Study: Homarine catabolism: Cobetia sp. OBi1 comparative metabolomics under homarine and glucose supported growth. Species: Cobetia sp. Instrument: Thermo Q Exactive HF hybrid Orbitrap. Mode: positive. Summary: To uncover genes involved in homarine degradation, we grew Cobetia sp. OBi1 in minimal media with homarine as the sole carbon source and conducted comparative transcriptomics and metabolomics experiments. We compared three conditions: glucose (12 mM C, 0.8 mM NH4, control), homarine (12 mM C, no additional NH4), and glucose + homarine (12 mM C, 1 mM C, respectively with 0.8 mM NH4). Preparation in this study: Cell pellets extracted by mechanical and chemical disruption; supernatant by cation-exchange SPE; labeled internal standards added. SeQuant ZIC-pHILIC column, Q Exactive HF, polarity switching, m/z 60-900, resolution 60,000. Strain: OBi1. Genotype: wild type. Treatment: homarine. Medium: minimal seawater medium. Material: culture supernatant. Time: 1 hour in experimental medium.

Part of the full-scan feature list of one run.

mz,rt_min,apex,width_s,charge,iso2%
96.045,4.79,1.8e7,22,1,-
136.062,4.82,2.3e5,20,-,-
239.139,4.87,5.2e5,59,-,-
212.095,4.89,4.1e6,60,1,-
250.988,4.89,4.0e6,49,-,-
338.342,4.89,1.4e6,48,-,-
268.015,4.92,3.4e5,48,-,-
106.029,4.96,2.7e5,13,-,-
61.040,4.96,2.2e5,23,-,-
71.061,4.98,3.2e5,41,-,-
78.034,5.10,6.1e5,9,-,-
140.056,5.10,2.3e5,5,-,-
83.061,5.14,4.0e6,313,-,-
137.937,5.14,5.2e5,6,-,-
197.112,5.16,2.7e6,20,-,-
154.050,5.16,4.1e5,37,-,-
197.106,5.16,3.7e5,14,-,-
138.174,5.17,6.0e5,11,-,-
376.153,5.20,3.8e5,6,-,-
100.076,5.22,3.1e5,27,-,-
78.035,5.23,1.0e6,9,-,-
91.042,5.25,4.8e5,5,-,-
137.970,5.26,4.0e5,13,-,-
383.082,5.29,6.5e5,11,-,-
92.050,5.30,5.2e5,9,-,-
142.080,5.33,1.5e6,34,-,-
137.936,5.36,1.3e6,11,-,-
138.477,5.38,1.6e6,29,-,-
96.072,5.42,4.5e5,10,-,-
141.062,5.45,1.0e6,12,-,-
92.050,5.45,6.6e5,8,-,-
137.969,5.48,1.3e6,4,-,-
140.056,5.48,6.6e5,14,-,-
138.140,5.49,1.1e6,5,-,-
279.128,5.49,6.2e5,9,-,-
412.151,5.51,4.0e6,25,-,-
137.635,5.51,2.5e6,10,-,-
138.477,5.51,2.3e6,11,-,-
138.175,5.51,1.3e6,27,-,-
137.047,5.51,1.0e6,6,-,-
276.291,5.51,6.6e5,7,-,-
80.050,5.51,5.5e5,8,-,-
140.059,5.52,9.8e6,45,-,-
78.035,5.52,1.9e6,19,-,-
369.164,5.52,8.6e5,12,-,-
108.081,5.52,8.6e5,24,-,-
275.103,5.54,5.0e8,38,-,-
277.109,5.54,7.7e6,34,1,-
188.127,5.54,3.6e6,32,-,-
686.246,5.54,6.0e5,12,-,-
140.062,5.55,5.3e6,47,-,-
79.042,5.55,1.3e6,18,-,-
413.154,5.55,1.1e6,25,-,-
137.904,5.55,9.1e5,13,-,-
227.392,5.58,1.1e6,18,-,-
152.071,5.61,1.3e6,33,-,-
297.085,5.63,2.7e6,49,-,-
324.171,5.63,1.3e6,14,-,-
140.055,5.63,8.4e5,27,-,-
276.106,5.64,7.8e7,37,-,-
231.113,5.64,3.3e7,36,1,-
368.161,5.64,3.5e6,23,-,-
137.969,5.64,1.2e6,11,-,-
138.140,5.64,9.4e5,10,-,-
187.123,5.65,2.4e7,35,-,-
141.074,5.65,3.8e6,45,-,-
278.122,5.65,2.0e6,27,1,-
94.066,5.67,2.9e8,36,1,-
139.052,5.67,9.4e6,41,-,-
119.061,5.67,6.1e6,29,-,-
93.058,5.67,4.2e6,31,-,-
110.061,5.67,2.2e6,33,-,-
92.050,5.67,8.3e5,18,-,-
138.055,5.68,2.3e9,47,1,-
138.477,5.68,2.2e6,6,-,-
137.638,5.68,7.9e5,6,-,-
95.063,5.70,1.4e6,27,-,-
227.390,5.70,1.0e6,12,-,-
80.050,5.71,5.2e5,16,-,-
91.042,5.74,1.2e6,6,-,-
97.085,5.77,4.9e5,4,-,-
227.388,5.82,6.6e5,20,-,-
383.083,5.83,5.7e5,15,-,-
92.038,5.84,2.1e6,36,-,-
78.035,5.84,1.1e6,13,-,-
160.037,5.90,1.2e6,53,-,-
138.176,5.90,6.6e5,11,-,-
171.150,5.90,3.6e5,8,-,-
196.108,5.98,2.8e7,26,1,-
120.064,5.98,3.1e5,30,-,-
61.040,5.98,2.9e5,19,-,-
241.004,6.01,3.4e5,8,-,-
138.173,6.04,4.0e5,13,-,-
70.066,6.04,3.8e5,4,-,-
137.047,6.04,2.6e5,9,-,-
137.904,6.05,3.7e5,8,-,-
78.035,6.06,6.9e5,13,-,-
93.058,6.09,6.8e5,13,-,-
304.987,6.09,6.6e5,14,-,-
137.969,6.09,3.6e5,9,-,-
303.995,6.09,2.6e5,11,-,-
95.061,6.09,2.0e5,54,-,-
174.137,6.11,2.9e5,19,-,-
138.140,6.11,2.8e5,9,-,-
365.987,6.12,4.7e5,12,-,-
302.991,6.14,1.4e6,18,-,-
71.061,6.14,4.2e5,24,-,-
146.981,6.20,4.0e5,139,-,-
124.087,6.21,4.5e5,19,-,-
265.004,6.21,3.3e5,26,-,-
144.982,6.23,8.2e5,140,-,-
90.092,6.24,1.5e6,18,1,-
142.086,6.24,2.1e5,23,-,-
250.988,6.26,2.9e6,28,-,-
276.196,6.30,7.3e5,57,1,-
339.346,6.30,2.7e5,24,-,-
118.066,6.32,1.2e6,14,-,-
163.050,6.32,2.4e5,23,-,-
285.168,6.33,2.3e5,17,-,-
119.061,6.35,3.6e6,29,-,-
96.045,6.35,2.1e6,27,-,-
338.342,6.35,1.1e6,27,-,-
104.071,6.35,9.7e5,21,-,-
124.040,6.36,1.5e7,26,1,1
212.095,6.36,4.5e6,237,1,-
239.139,6.36,6.2e5,26,-,-
106.029,6.36,3.3e5,29,-,-
268.015,6.36,2.5e5,32,-,-
188.092,6.36,2.3e5,20,-,-
83.061,6.41,3.6e6,45,-,-
88.076,6.41,7.7e5,27,-,-
86.061,6.42,2.5e5,9,-,-
284.164,6.44,2.0e6,20,-,-
154.050,6.44,1.1e6,29,1,-
194.085,6.44,4.5e5,33,-,-
353.937,6.44,2.2e5,48,-,-
297.159,6.44,2.2e5,22,-,-
137.046,6.47,2.0e5,14,-,-
171.092,6.48,3.3e5,6,-,-
269.035,6.50,2.0e5,35,-,-
296.046,6.51,1.8e6,172,1,-
92.038,6.51,1.6e6,8,-,-
114.055,6.53,4.3e5,17,-,-
92.038,6.56,1.5e6,8,-,-
130.159,6.57,1.3e6,29,-,-
284.197,6.57,2.7e5,46,-,-
118.066,6.59,1.1e6,8,-,-
80.050,6.62,3.3e5,47,-,-
100.113,6.64,3.6e5,29,-,-
339.265,6.64,2.4e5,48,-,-
78.035,6.66,2.5e5,17,-,-
118.123,6.69,4.3e6,21,1,-
111.092,6.70,4.3e5,73,-,-
130.159,6.72,1.3e6,24,-,-
88.076,6.72,9.3e5,35,-,-
144.102,6.73,2.5e5,22,-,-
92.038,6.75,1.7e6,19,1,-
118.066,6.75,1.3e6,53,-,-
124.087,6.76,5.9e5,51,-,-
309.041,6.76,3.8e5,43,-,-
104.071,6.78,1.5e6,24,-,-
138.477,6.81,3.4e5,14,-,-
478.208,6.81,2.0e5,13,-,-
297.160,6.82,4.7e5,21,-,-
499.188,6.82,4.4e5,12,-,-
72.082,6.84,3.5e5,101,-,-
162.113,6.85,4.7e5,19,-,-
239.106,6.87,2.0e7,93,1,5
477.206,6.87,9.3e5,16,-,-
342.170,6.87,4.6e5,25,-,-
93.058,6.87,2.8e5,4,-,-
138.140,6.88,2.2e5,7,-,-
127.073,6.90,1.1e6,19,-,-
190.050,6.90,3.8e5,18,-,-
78.035,6.90,2.2e5,6,-,-
132.102,6.90,2.0e5,39,-,-
360.181,6.90,2.0e5,16,-,-
241.111,6.93,2.1e5,21,-,-
355.147,6.97,3.7e5,18,-,-
177.055,6.97,2.7e5,43,-,-
138.176,7.00,2.0e5,12,-,-
117.049,7.03,7.2e6,16,1,2
92.038,7.03,1.7e6,202,-,-
148.097,7.03,4.7e5,13,-,-
100.076,7.05,4.2e5,69,-,-
128.071,7.05,3.4e5,12,-,-
341.104,7.05,2.6e5,49,-,-
233.090,7.06,3.1e5,14,-,-
102.092,7.06,2.4e5,41,-,-
116.052,7.06,2.1e5,10,-,-
146.082,7.08,3.7e5,13,-,-
144.077,7.08,2.9e5,159,-,-
140.034,7.09,1.6e6,12,1,-
113.108,7.09,5.1e5,102,-,-
137.970,7.09,2.0e5,9,-,-
168.066,7.11,8.9e5,21,-,-
110.061,7.12,1.4e6,67,-,-
96.045,7.12,6.8e5,23,-,-
124.087,7.12,4.9e5,43,-,-
135.056,7.12,3.7e5,12,-,-
